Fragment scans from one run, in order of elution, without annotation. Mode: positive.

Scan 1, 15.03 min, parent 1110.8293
Peak m/z,RA
158.967,121
294.938,52
362.912,10
430.913,999
431.915,69
432.912,16
566.891,340
567.890,41
702.861,250
703.869,45
838.840,521
839.842,45
840.846,22
974.816,63

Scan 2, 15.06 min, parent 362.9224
Peak m/z,RA
84.996,38
86.054,49
90.898,38
90.976,360
91.045,95
98.099,159
121.022,159
132.056,182
149.848,83
158.964,999
286.164,68
294.934,155
302.016,61
361.201,204
362.922,87

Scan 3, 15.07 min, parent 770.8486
Peak m/z,RA
158.960,66
294.937,355
308.987,28
356.941,43
361.020,25
361.129,33
362.920,999
363.201,27
363.939,112
383.206,24
384.888,27
408.911,39
424.894,40
430.910,277
431.962,28
435.263,37
463.351,26
479.355,23
493.893,23
498.848,59
540.917,30
568.082,33
576.943,22
603.662,35
603.935,27
633.398,30
705.589,27
737.284,39

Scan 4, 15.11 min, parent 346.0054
Peak m/z,RA
84.954,38
95.054,45
97.072,144
98.078,82
99.088,168
109.982,36
110.104,28
111.090,71
112.029,32
112.103,298
113.107,44
114.130,39
115.977,53
127.978,37
157.009,50
158.008,30
159.003,35
169.043,43
258.022,285
259.027,112
260.028,39
273.958,33
299.061,48
300.024,64
301.782,31
302.018,999
303.024,106
344.239,31

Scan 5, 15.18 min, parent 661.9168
Peak m/z,RA
278.992,236
291.966,207
292.991,54
294.970,48
301.082,61
301.992,47
312.897,44
335.970,44
345.985,114
387.969,58
388.311,42
389.972,919
390.978,88
404.934,59
481.974,69
506.001,48
514.880,42
523.948,88
525.942,999
526.107,45
526.973,59
532.974,59
567.391,74
568.070,50
573.908,58
593.926,44
607.365,56
612.633,56

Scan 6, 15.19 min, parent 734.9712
Peak m/z,RA
110.069,80
291.980,118
302.961,75
328.988,75
344.978,121
345.998,140
388.938,75
390.981,80
422.914,85
433.946,85
441.040,78
442.911,76
447.952,83
474.975,92
517.004,102
545.966,146
603.028,75
621.002,160
635.015,142
646.996,448
648.004,109
688.981,88
690.986,905
691.977,121
692.977,88
697.557,75
714.990,76
734.969,999

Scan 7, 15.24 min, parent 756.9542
Peak m/z,RA
132.007,187
255.994,187
259.017,225
279.031,154
292.983,158
294.886,150
323.858,154
345.002,175
356.797,166
358.000,204
390.958,150
412.961,545
421.379,175
437.988,246
444.319,200
445.965,183
448.897,162
502.881,187
527.908,154
651.079,166
668.969,158
669.084,183
684.955,166
689.815,158
691.860,154
712.955,554
747.767,200
756.953,999

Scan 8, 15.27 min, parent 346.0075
Peak m/z,RA
95.056,40
97.068,298
98.081,56
99.088,152
99.947,83
100.091,40
102.964,40
111.091,296
112.096,928
113.104,73
114.932,64
115.979,104
116.967,44
127.975,106
128.957,57
130.991,38
131.992,43
132.955,37
133.991,97
146.002,67
258.034,188
259.035,70
262.011,35
279.933,42
302.020,999
303.036,94
304.043,65
313.938,35

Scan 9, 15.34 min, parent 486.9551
Peak m/z,RA
99.086,156
303.926,231
315.939,585
321.952,164
331.955,190
332.934,423
333.953,999
349.982,194
350.952,172
351.960,303
352.970,224
355.954,200
356.936,148
357.957,520
373.959,376
374.968,237
375.973,378
392.985,196
393.977,679
394.964,152
401.949,255
403.992,158
409.990,228
414.968,180
419.952,303
421.974,261
432.990,354
433.987,200

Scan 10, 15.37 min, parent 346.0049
Peak m/z,RA
95.052,96
97.070,208
98.074,90
99.087,149
99.940,53
109.068,41
111.088,337
111.967,39
112.097,999
113.104,58
115.974,50
126.022,36
126.974,35
130.960,37
131.967,38
133.989,37
141.950,38
145.989,59
184.118,35
258.026,246
259.037,85
262.960,36
279.942,41
302.021,919
303.020,176
304.036,54
316.388,36
346.001,146

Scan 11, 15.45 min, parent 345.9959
Peak m/z,RA
97.070,151
98.074,134
99.087,183
110.981,50
111.094,125
112.098,503
114.051,41
118.962,44
119.974,41
127.978,39
130.967,48
131.963,42
133.987,83
147.919,39
249.943,43
258.031,243
259.028,69
269.016,44
283.935,39
285.073,41
299.059,69
300.022,71
301.007,39
302.018,999
303.020,125
307.201,45
323.942,45
343.888,45

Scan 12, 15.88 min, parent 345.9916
Peak m/z,RA
97.071,140
99.084,203
99.945,95
110.980,45
111.082,69
112.097,612
112.931,59
113.996,45
124.888,38
130.965,130
131.017,78
145.989,59
156.003,55
168.028,61
171.032,64
186.052,69
212.051,52
217.037,59
240.018,68
258.026,406
261.005,62
262.866,80
264.823,42
284.033,64
302.021,999
303.020,246
305.027,102
307.029,43

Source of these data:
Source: Homo sapiens
Mass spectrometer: micrOTOF-Q II
Study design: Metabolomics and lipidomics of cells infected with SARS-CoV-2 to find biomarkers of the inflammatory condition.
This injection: method: HPLC-MS, micrOTOF-Q II
Data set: Study on the metabolomics and lipidomics approach of cells infected by SARS-CoV-2 virus (Brazil)
